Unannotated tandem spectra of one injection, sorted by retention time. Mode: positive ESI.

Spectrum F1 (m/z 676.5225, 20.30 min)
Product m/z	95.0864	97.1023	121.1023	135.1183	266.2859	267.2897	268.2928	311.2602	312.2636	313.2665	364.2624	365.2659	366.2690	535.5109
Int.	0.03	0.03	0.04	0.03	0.05	0.07	0.04	0.64	1.00	0.61	0.07	0.11	0.09	0.07

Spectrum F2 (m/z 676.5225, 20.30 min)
Product m/z	311.2397	312.2630	313.2679	364.2819	365.2799	366.2537	535.4589	657.5603	658.5370
Int.	0.18	0.27	0.16	0.65	1.00	0.62	0.14	0.03	0.27

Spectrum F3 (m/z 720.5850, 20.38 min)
Product m/z	184.0743	185.0779	186.0787
Int.	1.00	0.27	0.11

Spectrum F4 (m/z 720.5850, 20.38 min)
Product m/z	184.0314	185.0405	186.0221
Int.	1.00	0.26	0.12

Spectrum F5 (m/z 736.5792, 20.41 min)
Product m/z	184.0744	185.0780	186.0788
Int.	1.00	0.25	0.10

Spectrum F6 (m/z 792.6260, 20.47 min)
Product m/z	184.1050	605.6256	606.5835	607.5618	651.5312	733.5726	734.5566	749.5714	774.7241
Int.	0.19	0.05	0.05	0.29	1.00	0.29	0.99	0.08	0.17

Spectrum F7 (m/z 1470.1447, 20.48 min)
Product m/z	733.9670	734.6782	735.6000	736.5578	748.5940	749.6211	750.6110	917.6035	918.6306	919.6515	1411.0189
Int.	0.05	0.65	1.00	0.52	0.11	0.14	0.08	0.04	0.07	0.04	0.07

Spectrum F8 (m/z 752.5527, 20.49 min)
Product m/z	266.3190	361.3279	362.3101	363.3863	364.2840	365.2993	366.2843	387.2958	388.3150	389.3128	390.3276	391.3162	392.3818	611.6448	693.5624	709.5370	734.5671
Int.	0.04	0.08	0.12	0.11	0.85	1.00	0.49	0.34	0.65	0.48	0.28	0.42	0.24	0.06	0.06	0.15	0.65

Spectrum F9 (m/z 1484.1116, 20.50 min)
Product m/z	682.5324	704.5959	735.5192	737.5214	738.5835	746.5055	748.3105	753.6849	758.2035	760.6460	762.6146	763.7515	780.5957	784.6658	917.3438	921.4261	984.6915	1117.1815
Int.	0.12	0.23	0.35	0.31	0.16	0.06	0.25	0.35	0.12	0.03	0.11	0.24	0.18	0.06	0.10	0.10	0.08	1.00

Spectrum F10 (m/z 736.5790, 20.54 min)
Product m/z	184.0746	185.0782	186.0790
Int.	1.00	0.27	0.11

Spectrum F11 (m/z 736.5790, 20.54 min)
Product m/z	184.0365	185.0409	186.0359
Int.	1.00	0.24	0.10

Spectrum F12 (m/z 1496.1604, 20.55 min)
Product m/z	734.4974	735.5489	736.5444	748.5619	749.5606	750.6493	760.5201	761.5656	762.5494	774.5104	775.5695	776.5571	918.5961	919.6990	944.6453	945.6577	1436.6364	1437.2562
Int.	0.55	0.94	0.46	0.11	0.14	0.07	0.62	1.00	0.57	0.06	0.13	0.07	0.06	0.04	0.06	0.05	0.04	0.05

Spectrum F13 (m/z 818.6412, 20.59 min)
Product m/z	184.0109	480.3053	578.3705	633.5948	677.5303	760.5262
Int.	0.88	0.03	0.14	0.10	0.14	1.00

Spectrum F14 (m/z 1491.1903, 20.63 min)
Product m/z	731.5112	732.6149	746.6221	759.9766	760.6271	761.6096	774.6322	775.6819	942.3280	943.5814	944.6270
Int.	0.56	0.55	0.04	0.06	0.81	0.71	0.09	0.10	0.03	0.86	1.00

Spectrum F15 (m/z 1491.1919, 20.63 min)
Product m/z	730.6448	731.5868	745.6205	760.5289	761.6389	774.5495	914.5552	942.9941	943.6442
Int.	0.08	0.63	0.04	1.00	0.03	0.10	0.03	0.24	1.00

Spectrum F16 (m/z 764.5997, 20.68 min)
Product m/z	184.0745	185.0781	186.0789	187.0822
Int.	1.00	0.45	0.47	0.10

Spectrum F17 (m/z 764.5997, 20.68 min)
Product m/z	184.0306	185.0177	186.0358	187.0388
Int.	1.00	0.49	0.44	0.14

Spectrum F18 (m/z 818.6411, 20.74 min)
Product m/z	184.1692	633.5717	677.6521	758.5332	759.7537	760.6279
Int.	0.05	0.33	0.10	0.03	0.12	1.00

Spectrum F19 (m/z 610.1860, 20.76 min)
Product m/z	91.0579	149.0458	167.0564	221.0856	225.0443	239.0964	267.0004	281.0526	285.0113	299.0634	344.9785	355.0719	400.9865	415.0388	418.9976
Int.	0.11	0.21	0.10	0.28	0.04	0.27	0.03	0.12	0.44	0.31	0.09	1.00	0.14	0.10	0.12

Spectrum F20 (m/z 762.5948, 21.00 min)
Product m/z	184.0611	185.0462	186.1264	506.2776	718.4973	719.5065
Int.	1.00	0.23	0.08	0.04	0.03	0.06

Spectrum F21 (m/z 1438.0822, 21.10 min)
Product m/z	576.2156	577.5066	578.5077	579.7446	718.4677	719.9414	720.6086
Int.	0.19	0.45	1.00	0.33	0.54	0.59	0.54

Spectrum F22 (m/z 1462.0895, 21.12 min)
Product m/z	577.6718	603.6946	716.7513	718.6135	741.4200	743.7797	744.7157	1444.4341
Int.	0.99	1.00	0.36	0.63	0.05	0.25	0.42	0.16

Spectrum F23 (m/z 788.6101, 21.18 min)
Product m/z	184.0378	185.0484	186.0388	506.2876
Int.	1.00	0.25	0.07	0.06

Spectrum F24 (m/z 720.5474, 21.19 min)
Product m/z	184.0248	577.5468	578.5946	579.5369
Int.	0.07	0.11	0.14	1.00

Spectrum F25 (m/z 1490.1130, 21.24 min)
Product m/z	603.7704	604.8561	605.8867	705.3573	743.4869	744.8140	745.7173	746.8215	774.9226	788.8516	1428.5295
Int.	0.49	1.00	0.13	0.16	0.11	0.08	0.33	0.08	0.06	0.21	0.12

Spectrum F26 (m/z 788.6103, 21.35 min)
Product m/z	184.0745	185.0780	186.0789
Int.	1.00	0.22	0.07

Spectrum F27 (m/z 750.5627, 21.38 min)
Product m/z	184.0646	185.1003	186.1430	364.2752	387.4216	390.3508	392.3914	607.3687	609.7222	625.5219	626.5806	663.3906	705.9838	706.6698	707.5769
Int.	1.00	0.24	0.07	0.07	0.05	0.03	0.11	0.05	0.05	0.09	0.20	0.18	0.06	0.16	0.20

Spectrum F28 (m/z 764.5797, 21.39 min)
Product m/z	280.3184	361.3846	378.2538	387.2438	404.2882	663.3595	746.5737
Int.	0.05	0.03	1.00	0.50	0.14	0.03	0.16

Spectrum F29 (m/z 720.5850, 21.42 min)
Product m/z	184.0710	185.0703	186.2049	479.4643	579.6365
Int.	1.00	0.22	0.11	0.04	0.08

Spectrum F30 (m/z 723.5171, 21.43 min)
Product m/z	120.9669	133.0874	146.9827	165.1574	171.0416	184.0746	185.0783	186.0788	187.0833	265.2551	416.8946	512.2967	554.7339	577.5214	582.5020	598.2170	599.5040	603.5397	608.4060	625.5206	642.3316	680.4781
Int.	0.23	0.08	0.60	0.03	0.04	0.59	0.37	0.41	0.13	0.07	0.05	0.06	0.04	0.31	0.05	0.04	0.55	0.75	0.10	1.00	0.04	0.09

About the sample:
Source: Homo sapiens
MS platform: LTQ Orbitrap Velos
Time: 48 h
Material: cells
Treatment: viral protein orf7a plasmid
Strain: HEK293T
Project: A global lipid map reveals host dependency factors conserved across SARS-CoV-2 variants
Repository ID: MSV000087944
